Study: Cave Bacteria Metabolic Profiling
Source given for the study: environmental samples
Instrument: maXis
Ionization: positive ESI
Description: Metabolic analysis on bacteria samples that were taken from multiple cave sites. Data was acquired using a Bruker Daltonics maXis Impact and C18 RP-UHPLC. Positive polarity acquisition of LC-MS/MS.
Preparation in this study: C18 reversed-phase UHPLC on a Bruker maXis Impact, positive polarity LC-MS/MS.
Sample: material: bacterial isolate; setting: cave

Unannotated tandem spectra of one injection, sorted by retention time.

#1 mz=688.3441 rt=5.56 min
msms = [(335.1493, 999), (363.1429, 855), (183.1476, 801), (211.1433, 538), (326.2056, 347), (336.1514, 330), (116.0696, 270), (460.1965, 270), (268.0714, 220), (327.2107, 206), (250.0586, 195), (184.1497, 187), (229.1550, 159), (212.1469, 147), (337.1551, 123), (364.1527, 94), (461.1925, 86), (230.1600, 83), (286.2444, 80), (573.2745, 75), (622.0167, 67), (285.2423, 66), (251.0627, 61), (326.1505, 60), (268.1361, 53), (356.0850, 52), (365.1382, 51), (217.0823, 50)]

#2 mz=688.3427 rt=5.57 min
msms = [(335.1487, 999), (363.1439, 854), (211.1434, 653), (183.1491, 643), (326.2052, 317), (268.0710, 300), (336.1526, 292), (460.1917, 187), (229.1550, 178), (184.1519, 131), (116.0701, 117), (212.1490, 109), (364.1461, 109), (461.1966, 96), (285.2438, 92), (602.0174, 78), (250.0633, 77), (327.2071, 74), (622.0296, 73), (363.1917, 65), (230.1537, 63), (279.0895, 59), (105.0369, 50), (469.1691, 48), (337.2340, 46), (286.2448, 45), (365.1479, 45), (328.1953, 44)]

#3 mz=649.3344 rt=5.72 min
msms = [(649.3364, 999), (349.0045, 471), (299.2606, 266), (647.2573, 172), (243.2331, 137), (330.9955, 123), (300.2565, 105), (647.2913, 101), (293.9162, 95), (306.9898, 92), (419.0797, 91), (515.6915, 88), (455.4160, 87), (173.1283, 86), (320.0574, 86), (347.1004, 85), (587.7319, 83), (398.6789, 78), (584.3106, 77), (187.1615, 76), (286.9100, 76), (197.0542, 75), (311.0676, 73), (333.1507, 73), (383.2647, 73), (503.2458, 73), (537.4155, 73), (293.3190, 72)]

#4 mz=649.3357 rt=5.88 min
msms = [(437.1924, 999), (649.3403, 301), (438.1954, 221), (302.1675, 77), (299.1486, 74), (440.1937, 71), (622.0334, 71), (647.2519, 71), (330.9929, 68), (349.0070, 65), (346.1942, 65), (579.1616, 62), (418.1910, 59), (299.2559, 59), (647.2748, 59), (270.0968, 58), (518.0533, 58), (303.1153, 56), (184.1552, 53), (265.0441, 52), (458.1519, 52), (153.0705, 50), (214.1750, 50), (274.9830, 50), (206.0730, 48), (195.0047, 48), (236.0654, 48), (365.2805, 48)]

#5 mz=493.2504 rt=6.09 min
msms = [(195.0026, 999), (299.2562, 704), (300.2616, 278), (129.1016, 147), (331.2148, 123), (176.9917, 117), (225.0288, 98), (243.2347, 95), (486.2289, 92), (120.9895, 87), (123.1197, 87), (341.2464, 87), (249.0353, 86), (207.2119, 82), (269.0318, 82), (121.1011, 81), (151.1509, 81), (166.0566, 81), (248.0388, 81), (493.2495, 81), (346.0958, 80), (225.2073, 78), (326.1565, 78), (396.2576, 77), (137.1313, 75), (157.0258, 75), (172.0889, 75), (392.8935, 72)]

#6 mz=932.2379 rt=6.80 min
msms = [(311.2202, 999), (644.0090, 525), (312.2154, 218), (645.0079, 99), (329.2116, 75), (164.9240, 71), (624.2411, 66), (928.4517, 66), (120.0839, 60), (201.1239, 59), (845.4196, 59), (474.5794, 58), (609.1268, 58), (645.0973, 57), (495.2428, 56), (528.1844, 56), (532.1388, 56), (317.2226, 55), (157.1304, 54), (216.0877, 54), (896.4556, 54), (171.0736, 53), (173.1315, 53), (313.2276, 53), (129.0656, 53), (174.0791, 53), (341.1952, 53), (638.0285, 53)]

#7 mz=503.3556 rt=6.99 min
msms = [(503.3557, 999), (177.0504, 133), (293.2132, 60), (136.0636, 59), (129.1017, 57), (385.2367, 57), (254.9741, 56), (257.0414, 55), (121.0225, 53), (178.0433, 53), (142.9539, 52), (147.0107, 51), (419.2306, 50), (229.0665, 49), (151.0265, 49), (340.0178, 48), (362.9785, 48), (341.2110, 47), (425.1979, 47), (476.1788, 47), (408.1813, 46), (297.1205, 44), (268.2024, 43), (311.9941, 43), (329.2189, 43), (275.0623, 41), (343.9473, 41), (484.3027, 41)]

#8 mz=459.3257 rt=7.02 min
msms = [(459.3275, 999), (168.9871, 83), (222.9763, 73), (172.9742, 69), (360.2003, 69), (105.0736, 68), (435.2121, 67), (205.0500, 64), (188.1147, 63), (195.1282, 62), (187.1372, 59), (311.2256, 59), (326.1891, 58), (409.1215, 58), (381.3489, 57), (136.0613, 55), (175.0719, 55), (384.4645, 55), (343.2656, 54), (419.1776, 54), (324.9194, 53), (429.2735, 52), (361.2725, 51), (171.0060, 50), (285.2460, 49), (457.2464, 49), (160.9532, 48), (264.1325, 48)]

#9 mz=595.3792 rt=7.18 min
msms = [(595.3787, 999), (301.1377, 126), (293.2130, 81), (331.1769, 80), (313.2143, 67), (412.1988, 61), (327.2271, 60), (156.0756, 58), (108.9454, 55), (295.2166, 55), (186.1107, 53), (345.2349, 51), (362.1078, 51), (428.1292, 49), (121.1208, 48), (133.0821, 48), (292.1254, 47), (297.2334, 47), (255.2121, 45), (535.2705, 45), (355.1826, 45), (385.2170, 45), (445.8210, 44), (319.2496, 43), (509.3557, 43), (311.1870, 42), (368.0745, 42), (299.2588, 41)]

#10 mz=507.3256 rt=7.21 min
msms = [(507.3275, 999), (186.1135, 54), (243.1229, 49), (301.1406, 42), (107.9642, 40), (183.1479, 38), (200.1040, 38), (136.0706, 36), (156.0683, 35), (244.1258, 34), (268.0787, 34), (270.9013, 34), (279.1023, 33), (415.1747, 33), (165.0312, 32), (269.0951, 32), (155.0637, 31), (172.0969, 31), (318.2467, 31), (371.1737, 31), (379.2055, 30), (197.0991, 30), (313.1468, 30), (142.0641, 29), (212.1495, 29), (313.9493, 29), (421.2227, 29), (353.2177, 29)]

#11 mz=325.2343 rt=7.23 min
msms = [(84.0907, 999), (175.1404, 843), (101.0741, 779), (173.1442, 706), (211.1519, 687), (155.0865, 669), (199.1247, 632), (140.1092, 614), (134.1022, 605), (158.1087, 605), (278.0606, 577), (285.1924, 577), (137.0927, 550), (257.1530, 550), (173.1233, 541), (157.0956, 532), (133.1005, 523), (145.0750, 513), (167.1390, 513), (202.8727, 495), (179.0792, 486), (163.0836, 477), (123.1176, 467), (191.1806, 467), (323.1913, 467), (131.0856, 458), (270.8948, 458), (114.0921, 449)]

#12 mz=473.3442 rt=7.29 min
msms = [(473.3434, 999), (114.0900, 102), (113.1070, 67), (267.1456, 64), (168.1484, 62), (188.0439, 62), (91.0557, 59), (280.9785, 59), (363.1604, 58), (291.1853, 57), (407.1981, 56), (262.2236, 56), (370.3130, 53), (157.9613, 52), (203.0625, 51), (246.1831, 51), (327.2338, 51), (151.0119, 50), (183.1480, 50), (323.2520, 49), (380.1894, 49), (277.2028, 49), (305.1436, 49), (395.3604, 48), (397.1845, 47), (229.1418, 46), (311.1206, 46), (400.1370, 46)]

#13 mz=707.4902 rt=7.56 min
msms = [(707.4915, 999), (327.2215, 191), (343.2190, 146), (609.5488, 143), (291.2224, 139), (290.2328, 137), (109.0990, 136), (286.8327, 134), (351.2584, 128), (133.0638, 114), (178.8744, 114), (410.7715, 114), (415.1097, 114), (457.2421, 114), (203.0142, 109), (525.1919, 107), (339.2478, 105), (133.0890, 103), (166.0977, 102), (165.9261, 100), (230.1176, 100), (436.3697, 100), (135.1146, 98), (350.0753, 98), (314.0197, 96), (352.1947, 96), (361.1667, 96), (419.1613, 96)]

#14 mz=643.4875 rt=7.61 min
msms = [(327.2279, 999), (328.2314, 617), (343.2280, 156), (339.2500, 103), (339.1949, 100), (340.2642, 93), (135.0107, 91), (120.0666, 85), (323.2270, 82), (346.2072, 77), (429.1419, 77), (196.8613, 75), (319.2262, 75), (381.1861, 75), (409.0975, 73), (315.2233, 72), (330.2494, 72), (569.3925, 72), (309.2057, 71), (219.1138, 70), (365.1366, 70), (352.2471, 69), (313.0062, 68), (359.1562, 68), (177.1109, 66), (328.0947, 66), (242.0710, 65), (444.8608, 65)]

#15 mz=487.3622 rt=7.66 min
msms = [(487.3581, 999), (327.2129, 68), (220.1801, 54), (162.9058, 53), (277.2754, 48), (439.8646, 46), (343.2269, 45), (402.2512, 43), (205.0298, 41), (406.0835, 41), (85.0889, 41), (401.1994, 40), (354.0585, 39), (216.9447, 39), (237.1234, 39), (327.9648, 38), (393.1971, 38), (193.0899, 37), (231.1318, 37), (217.0764, 36), (234.1272, 36), (157.0182, 35), (186.9904, 35), (349.2472, 34), (427.1058, 34), (174.0502, 33), (301.1323, 33), (484.6919, 33)]

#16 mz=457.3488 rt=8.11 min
msms = [(457.3486, 999), (256.1604, 54), (190.9031, 53), (220.0681, 51), (68.9058, 48), (227.1179, 48), (319.2510, 46), (136.0891, 46), (396.1393, 46), (140.9952, 43), (362.3350, 42), (382.8799, 42), (315.2079, 40), (412.2519, 40), (125.0306, 39), (151.0142, 39), (184.8844, 39), (319.2048, 38), (135.1170, 37), (150.0631, 37), (313.8225, 36), (148.9378, 35), (216.9301, 35), (268.1536, 35), (209.0974, 34), (291.3107, 34), (259.1330, 32), (325.2133, 32)]

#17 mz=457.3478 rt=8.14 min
msms = [(457.3495, 999), (346.8102, 104), (445.9052, 100), (167.1112, 98), (454.4299, 97), (177.0448, 91), (218.1233, 87), (132.0819, 86), (317.0846, 86), (385.2016, 86), (255.1391, 83), (413.2489, 83), (135.0844, 78), (256.1021, 78), (326.0778, 78), (169.0853, 77), (173.1258, 76), (217.1292, 76), (241.1379, 71), (424.1574, 68), (266.0841, 67), (436.6979, 66), (455.0898, 66), (410.2722, 63), (417.1931, 63), (437.0677, 60), (411.1786, 57), (351.2553, 56)]

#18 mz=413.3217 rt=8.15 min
msms = [(413.3220, 999), (215.0429, 106), (217.0004, 94), (159.1125, 92), (111.1222, 91), (331.1295, 87), (177.1003, 83), (174.9904, 81), (162.9034, 77), (277.0770, 75), (335.1640, 75), (160.0692, 73), (395.1903, 73), (301.1476, 71), (410.2118, 70), (276.0819, 69), (313.2171, 69), (328.2390, 69), (356.2688, 69), (212.1408, 67), (288.9441, 67), (123.1132, 66), (184.8876, 66), (263.1514, 65), (348.8157, 65), (110.0707, 63), (191.0267, 63), (309.2301, 63)]

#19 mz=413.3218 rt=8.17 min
msms = [(413.3195, 999), (93.0696, 141), (130.0883, 127), (271.1533, 123), (187.0122, 110), (173.1311, 109), (334.8147, 107), (157.0855, 106), (155.0617, 103), (205.1212, 103), (396.2777, 101), (116.8732, 98), (149.1319, 97), (249.0795, 97), (375.1713, 97), (301.1437, 92), (132.1116, 90), (327.2598, 90), (125.0728, 89), (218.8784, 83), (268.0527, 83), (335.2950, 83), (114.0942, 80), (319.0557, 78), (247.1070, 75), (308.2068, 74), (328.0730, 74), (239.1142, 72)]

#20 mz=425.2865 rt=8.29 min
msms = [(425.2857, 999), (165.9492, 119), (116.9699, 116), (135.0892, 110), (225.0290, 99), (232.1302, 99), (325.3264, 99), (315.1238, 96), (215.1391, 95), (315.3031, 95), (250.0026, 90), (101.0720, 88), (145.0841, 88), (184.8916, 87), (189.0133, 85), (211.1489, 82), (236.2458, 82), (327.2166, 81), (181.1225, 79), (319.0592, 79), (145.0625, 76), (191.1420, 76), (211.0334, 76), (203.0964, 72), (214.0181, 70), (286.8192, 70), (351.2664, 70), (362.9481, 70)]

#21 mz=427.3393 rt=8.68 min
msms = [(427.3409, 999), (95.0855, 141), (219.0372, 129), (105.0695, 127), (169.0930, 123), (191.0815, 123), (190.1046, 121), (243.2165, 118), (273.9688, 114), (280.1026, 111), (324.3284, 109), (255.1740, 107), (282.2725, 103), (385.3068, 102), (401.2909, 102), (159.1203, 100), (325.3315, 96), (143.1107, 94), (219.1696, 94), (223.0979, 94), (218.1261, 92), (281.1449, 89), (218.8195, 85), (246.1330, 85), (237.1017, 83), (292.7950, 82), (157.0954, 80), (185.0925, 80)]

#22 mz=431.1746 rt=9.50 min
msms = [(431.1762, 999), (415.1525, 129), (416.1497, 85), (338.7541, 63), (172.1150, 49), (331.8459, 49), (164.9239, 47), (266.1650, 47), (111.0446, 46), (240.0770, 46), (121.9667, 45), (151.1460, 45), (90.9778, 45), (288.1571, 45), (267.1128, 44), (115.0814, 42), (135.1166, 42), (173.8798, 42), (261.8758, 42), (311.3026, 42), (139.1460, 41), (166.0797, 41), (117.0645, 41), (401.1355, 41), (275.1478, 40), (391.2838, 40), (144.9930, 39), (279.1588, 39)]

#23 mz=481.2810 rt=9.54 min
msms = [(481.2827, 999), (479.3371, 154), (217.0822, 125), (113.1322, 109), (279.1486, 109), (289.1162, 107), (215.0661, 101), (399.2468, 96), (352.9709, 94), (301.1391, 92), (157.0207, 89), (196.0371, 89), (417.3440, 87), (345.2238, 86), (184.8924, 84), (226.1814, 84), (343.1512, 84), (338.0708, 83), (245.1920, 79), (339.1970, 79), (241.0486, 78), (461.7884, 74), (262.0110, 73), (441.3332, 73), (183.0967, 71), (288.1369, 71), (343.2102, 71), (367.2969, 71)]

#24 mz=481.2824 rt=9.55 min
msms = [(481.2829, 999), (478.4585, 127), (197.1352, 125), (137.0647, 114), (439.0478, 114), (49.0676, 110), (98.0750, 105), (184.1256, 105), (173.1336, 96), (479.3083, 94), (149.0008, 93), (139.0523, 91), (167.9911, 90), (177.1293, 87), (437.3502, 87), (285.1687, 85), (381.3256, 85), (213.1233, 84), (271.8344, 80), (310.7944, 79), (479.4529, 79), (211.1517, 77), (281.0815, 77), (440.2482, 77), (162.9058, 76), (198.9955, 76), (203.1870, 74), (479.3411, 74)]

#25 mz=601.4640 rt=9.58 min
msms = [(601.4634, 999), (303.3058, 47), (233.1215, 45), (239.1756, 43), (542.0938, 43), (598.4022, 43), (403.3322, 42), (269.1795, 41), (177.1240, 41), (190.9017, 41), (249.1264, 41), (281.2515, 40), (539.1127, 39), (599.4761, 39), (301.1047, 38), (196.1039, 37), (184.8849, 37), (135.0499, 36), (231.1318, 35), (321.2250, 34), (435.1829, 34), (490.9656, 34), (389.2968, 33), (347.1840, 32), (375.3135, 31), (329.2404, 30), (351.2514, 30), (373.2485, 30)]

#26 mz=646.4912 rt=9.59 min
msms = [(646.4910, 999), (333.2089, 77), (215.9971, 72), (306.8332, 67), (641.2458, 66), (361.3139, 62), (308.3008, 60), (391.3074, 60), (343.1071, 55), (445.2798, 55), (282.8227, 54), (311.9167, 53), (644.5621, 53), (644.8145, 53), (234.1271, 52), (165.1588, 51), (183.1505, 51), (344.2642, 51), (318.0976, 50), (459.2888, 50), (499.5117, 49), (178.0060, 48), (219.1077, 48), (390.0698, 48), (284.8250, 47), (533.2581, 46), (549.4801, 46), (581.1918, 46)]

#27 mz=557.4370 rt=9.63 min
msms = [(557.4359, 999), (555.2151, 53), (101.0720, 30), (555.3659, 30), (231.0955, 28), (143.0894, 26), (87.0046, 26), (138.0532, 25), (206.8728, 23), (287.2166, 23), (180.8764, 22), (245.1018, 22), (344.7808, 22), (100.1031, 22), (271.0419, 22), (218.0792, 22), (541.5987, 22), (111.1285, 20), (227.2199, 20), (251.9171, 20), (389.3322, 20), (218.9195, 20), (277.1761, 20), (279.1586, 20), (357.1509, 20), (539.1836, 20), (292.0846, 19), (464.0081, 19)]

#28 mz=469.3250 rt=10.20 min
msms = [(469.3297, 999), (101.0719, 517), (97.1050, 474), (162.9160, 467), (270.9013, 453), (231.1742, 446), (268.0852, 446), (268.9875, 438), (327.2427, 424), (439.2104, 424), (95.0902, 410), (408.4343, 410), (328.1054, 402), (192.0555, 395), (467.3687, 388), (162.9922, 374), (330.1753, 374), (351.2553, 374), (143.1417, 366), (194.1105, 366), (226.1157, 366), (387.2524, 366), (423.2491, 366), (350.9722, 359), (185.8885, 352), (267.1162, 352), (421.1864, 352), (132.9881, 345)]

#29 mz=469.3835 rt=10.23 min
msms = [(469.3823, 999), (294.1505, 125), (146.9071, 114), (279.0558, 111), (195.8397, 108), (158.9997, 103), (130.0861, 100), (164.0318, 100), (196.0818, 100), (178.9010, 99), (107.9683, 96), (301.2049, 90), (366.2047, 90), (461.8870, 87), (367.3277, 86), (420.3221, 86), (426.2314, 86), (90.9778, 83), (145.1033, 83), (209.1233, 83), (137.0253, 82), (428.4257, 82), (268.1113, 76), (90.0890, 74), (184.8817, 74), (177.0130, 73), (285.1185, 73), (421.2578, 73)]

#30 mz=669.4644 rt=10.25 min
msms = [(669.4625, 999), (667.4056, 346), (622.0325, 174), (284.8106, 172), (177.1110, 165), (201.0846, 163), (342.7897, 158), (231.1109, 154), (667.6829, 151), (233.1197, 149), (401.2993, 149), (281.1852, 142), (255.0631, 138), (609.4119, 138), (330.8296, 136), (365.1292, 136), (388.2900, 136), (357.1363, 133), (116.1117, 131), (165.0569, 131), (184.0584, 129), (190.9010, 129), (274.9735, 129), (366.1364, 122), (625.6082, 122), (214.1520, 120), (166.0927, 118), (234.1243, 118)]

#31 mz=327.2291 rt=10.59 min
msms = [(327.2296, 999), (325.2152, 182), (283.2018, 124), (235.9374, 101), (217.8827, 88), (289.8774, 83), (235.9130, 80), (215.8979, 76), (210.8804, 75), (267.2202, 75), (230.1418, 73), (256.2678, 72), (151.0875, 71), (268.2187, 64), (325.2851, 64), (104.9291, 63), (261.8889, 63), (281.0550, 63), (325.1668, 63), (284.3026, 60), (123.1198, 59), (149.0276, 56), (148.0876, 53), (186.0973, 53), (197.1353, 51), (210.1277, 51), (232.8667, 49), (237.1939, 48)]

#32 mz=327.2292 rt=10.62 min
msms = [(327.2261, 999), (325.2096, 200), (230.8660, 154), (215.8832, 150), (172.0030, 126), (232.8729, 123), (159.0749, 110), (233.9035, 107), (90.9798, 105), (116.9807, 99), (184.9736, 98), (79.0484, 96), (118.9735, 95), (140.0668, 95), (185.0547, 92), (288.1505, 92), (158.1061, 90), (185.8749, 90), (261.8926, 90), (286.1867, 90), (202.8755, 88), (325.1810, 87), (226.9054, 85), (228.8935, 85), (243.8897, 85), (256.2649, 85), (215.9183, 81), (171.0450, 78)]

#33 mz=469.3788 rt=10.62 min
msms = [(469.3817, 999), (104.9738, 233), (287.1725, 212), (401.1277, 195), (205.0471, 160), (89.0617, 158), (428.1540, 146), (189.0128, 139), (162.9981, 131), (350.2724, 128), (161.0036, 124), (209.0111, 118), (410.1916, 113), (315.2011, 111), (156.0061, 109), (230.2457, 107), (153.9967, 103), (343.2175, 103), (284.1023, 101), (341.2466, 100), (172.0916, 96), (467.2422, 94), (212.9902, 90), (120.9831, 88), (355.0130, 88), (169.9989, 86), (177.0553, 86), (288.9440, 86)]

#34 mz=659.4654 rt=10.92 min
msms = [(659.4652, 999), (255.0474, 118), (419.2596, 101), (321.1508, 97), (657.4596, 89), (313.3301, 86), (464.3171, 86), (425.2721, 82), (214.0765, 76), (221.1312, 76), (457.0983, 76), (270.9049, 73), (328.2426, 73), (329.2301, 72), (363.2440, 72), (491.2889, 72), (174.0164, 67), (419.2962, 67), (176.1178, 65), (284.8973, 65), (328.9091, 65), (366.1328, 65), (420.2410, 65), (161.0139, 64), (340.2601, 64), (389.2030, 64), (595.5026, 63), (358.3094, 62)]

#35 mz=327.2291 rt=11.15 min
msms = [(327.2293, 999), (215.8884, 163), (261.8955, 159), (238.8780, 147), (117.9620, 146), (233.9009, 141), (192.8760, 126), (243.8902, 114), (247.8811, 101), (261.1050, 93), (119.9535, 86), (218.8729, 86), (137.0883, 85), (158.9624, 85), (186.9978, 84), (133.9713, 82), (151.1122, 82), (216.8895, 81), (130.1226, 80), (279.9901, 80), (168.0584, 78), (183.9696, 77), (212.8796, 77), (251.9127, 77), (275.0957, 77), (162.0118, 76), (185.0685, 74), (194.8768, 74)]

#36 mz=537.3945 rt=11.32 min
msms = [(537.3920, 999), (535.3231, 331), (318.7921, 123), (301.2123, 122), (535.5048, 118), (490.8167, 94), (158.9629, 91), (267.0386, 91), (300.8707, 91), (175.0247, 90), (147.9982, 88), (240.9654, 88), (208.1359, 87), (246.0679, 87), (491.2599, 87), (183.0648, 85), (315.2436, 85), (368.2010, 84), (480.4223, 84), (327.2278, 83), (162.9924, 81), (429.3071, 81), (107.9767, 78), (170.9595, 78), (305.9674, 78), (384.1261, 78), (489.3822, 78), (535.7912, 78)]

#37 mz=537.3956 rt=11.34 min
msms = [(537.3923, 999), (535.3223, 309), (301.2067, 139), (176.0625, 101), (226.9598, 90), (185.0172, 89), (170.0615, 87), (300.1817, 87), (146.9133, 76), (205.1386, 76), (201.0707, 75), (211.0396, 75), (359.8804, 75), (183.0621, 73), (217.0739, 73), (243.0280, 73), (232.0276, 72), (168.9073, 70), (90.9754, 68), (321.9066, 68), (426.1418, 68), (237.0076, 67), (316.9755, 67), (208.8909, 65), (287.9723, 65), (364.7878, 65), (123.0869, 64), (270.8952, 64)]

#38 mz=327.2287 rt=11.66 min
msms = [(327.2274, 999), (222.8614, 199), (210.8830, 193), (116.9757, 187), (215.8915, 187), (220.8702, 186), (90.9779, 156), (325.2120, 139), (245.8807, 136), (263.8840, 132), (233.8984, 130), (243.8827, 124), (240.8736, 121), (119.9730, 117), (158.9973, 117), (161.1198, 116), (184.9494, 113), (124.0878, 105), (158.9659, 105), (195.1117, 105), (183.7807, 104), (133.9740, 99), (160.9810, 98), (235.8904, 98), (238.8719, 98), (178.8772, 95), (126.9715, 94), (187.0775, 94)]

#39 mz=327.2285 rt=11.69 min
msms = [(327.2296, 999), (116.9721, 208), (217.8862, 181), (90.9735, 172), (238.8761, 157), (215.8920, 155), (230.8643, 152), (233.8963, 152), (230.8963, 150), (117.9761, 145), (210.8842, 145), (120.9853, 140), (128.9663, 133), (222.8615, 131), (264.9053, 124), (192.8778, 122), (148.9840, 121), (243.8861, 112), (130.9422, 110), (240.8759, 109), (223.8796, 107), (194.8979, 105), (153.0240, 103), (218.8815, 103), (256.8905, 103), (193.8670, 102), (239.1235, 100), (258.8929, 100)]

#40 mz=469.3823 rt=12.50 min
msms = [(469.3841, 999), (163.0006, 207), (221.9537, 158), (291.1380, 151), (184.8981, 147), (151.0175, 142), (212.0195, 140), (214.2569, 132), (369.2315, 130), (275.0824, 127), (340.1794, 127), (188.9774, 125), (287.1698, 125), (367.3280, 119), (321.2362, 117), (338.1623, 117), (184.9765, 110), (151.1414, 108), (401.0964, 108), (126.9764, 106), (182.9975, 101), (339.1756, 101), (425.1983, 99), (189.0074, 97), (209.0775, 97), (423.3517, 97), (215.1569, 95), (272.0577, 95)]

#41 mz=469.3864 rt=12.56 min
msms = [(469.3865, 999), (466.5345, 186), (159.9627, 139), (365.1329, 130), (113.0415, 123), (141.0473, 123), (467.4362, 123), (405.2233, 110), (289.1336, 106), (421.2073, 104), (355.2457, 99), (339.1902, 96), (189.0484, 94), (288.9849, 94), (231.0566, 92), (200.9973, 91), (248.0894, 91), (315.1800, 91), (321.1721, 91), (328.3794, 91), (351.0508, 89), (353.0536, 89), (161.8422, 87), (180.9984, 87), (268.0464, 86), (331.1841, 86), (343.2144, 84), (421.3011, 84)]

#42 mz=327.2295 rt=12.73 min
msms = [(327.2261, 999), (158.9640, 309), (215.8882, 282), (220.8679, 273), (210.8835, 240), (238.8823, 216), (213.0109, 197), (217.8856, 195), (230.8887, 188), (235.8964, 174), (212.8851, 163), (233.8999, 144), (98.9651, 135), (230.8659, 133), (251.9053, 131), (229.1123, 128), (325.2136, 126), (194.8704, 122), (142.9971, 121), (192.8788, 121), (126.9684, 117), (203.8922, 114), (243.8846, 114), (163.0115, 110), (120.9900, 106), (190.9689, 103), (231.8652, 101), (240.8857, 101)]

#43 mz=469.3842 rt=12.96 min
msms = [(469.3859, 999), (467.5224, 213), (466.5246, 198), (157.0634, 135), (399.2953, 134), (164.0040, 130), (250.1759, 117), (269.1007, 117), (214.0098, 115), (401.2712, 113), (276.1055, 111), (353.2294, 111), (467.3419, 109), (162.9087, 107), (343.2293, 105), (331.1916, 94), (338.1808, 94), (466.1781, 94), (121.0598, 92), (212.0341, 92), (252.1827, 92), (315.2014, 92), (335.1318, 92), (184.9776, 90), (191.1012, 90), (381.1206, 90), (254.0738, 88), (197.0659, 87)]

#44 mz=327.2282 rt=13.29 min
msms = [(327.2298, 999), (325.2102, 276), (233.8981, 255), (217.8863, 224), (210.8832, 222), (222.8643, 210), (238.8760, 184), (158.9649, 182), (263.8917, 177), (215.8878, 169), (230.8894, 163), (235.8925, 148), (265.1225, 146), (243.8880, 137), (251.9082, 137), (276.2179, 135), (98.9619, 132), (179.1540, 132), (259.2071, 122), (239.8855, 120), (256.8881, 120), (325.1675, 116), (325.2462, 116), (119.9732, 115), (228.8969, 115), (283.2007, 113), (115.9634, 111), (118.9684, 111)]

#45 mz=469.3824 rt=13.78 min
msms = [(469.3804, 999), (301.2057, 179), (467.5256, 136), (355.2646, 134), (384.1496, 121), (90.9742, 118), (213.0119, 118), (221.1106, 113), (356.2582, 111), (181.9477, 109), (413.1526, 109), (173.0189, 106), (319.0420, 106), (405.1755, 106), (423.3070, 106), (364.2261, 104), (335.1755, 99), (467.2260, 98), (156.9787, 96), (255.0570, 96), (158.9699, 93), (201.0256, 93), (353.1846, 93), (340.1943, 91), (467.5698, 88), (172.9954, 86), (184.9756, 86), (120.9899, 85)]

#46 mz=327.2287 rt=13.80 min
msms = [(327.2292, 999), (233.9025, 304), (238.8762, 227), (230.8656, 182), (222.8606, 171), (243.8840, 164), (235.8951, 157), (259.0950, 140), (183.1133, 136), (252.9061, 129), (187.8943, 120), (217.8799, 120), (237.8898, 120), (258.8775, 120), (229.8980, 118), (223.8740, 116), (158.9774, 114), (251.9715, 111), (210.8841, 107), (259.1206, 107), (263.8972, 105), (126.9671, 100), (164.1084, 100), (325.2137, 100), (115.9634, 98), (224.8595, 96), (231.8672, 96), (192.8666, 94)]

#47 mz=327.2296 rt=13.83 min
msms = [(327.2295, 999), (233.9033, 282), (158.9633, 214), (216.8985, 210), (210.8848, 207), (243.8875, 199), (90.9788, 194), (220.8691, 194), (240.8778, 192), (325.2113, 181), (230.8688, 165), (215.8860, 160), (261.8916, 151), (190.9028, 145), (222.8612, 145), (263.8846, 131), (238.8807, 129), (245.8793, 129), (253.9031, 126), (284.1366, 124), (284.3109, 120), (192.8755, 115), (133.9751, 113), (248.9014, 111), (190.0230, 110), (174.0106, 108), (190.9997, 108), (235.9039, 108)]

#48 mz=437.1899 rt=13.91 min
msms = [(437.1949, 999), (162.9965, 185), (158.9898, 161), (303.1990, 156), (312.1560, 156), (161.0139, 154), (148.9816, 152), (199.1304, 149), (251.1419, 145), (331.1878, 143), (349.1874, 140), (435.2747, 140), (158.9711, 138), (176.9841, 138), (267.0513, 138), (371.2318, 138), (130.9946, 132), (233.1127, 132), (327.2817, 132), (90.9723, 127), (301.2100, 127), (299.1960, 125), (321.1578, 125), (394.1995, 125), (291.0939, 123), (393.1386, 123), (279.1956, 118), (393.2765, 118)]
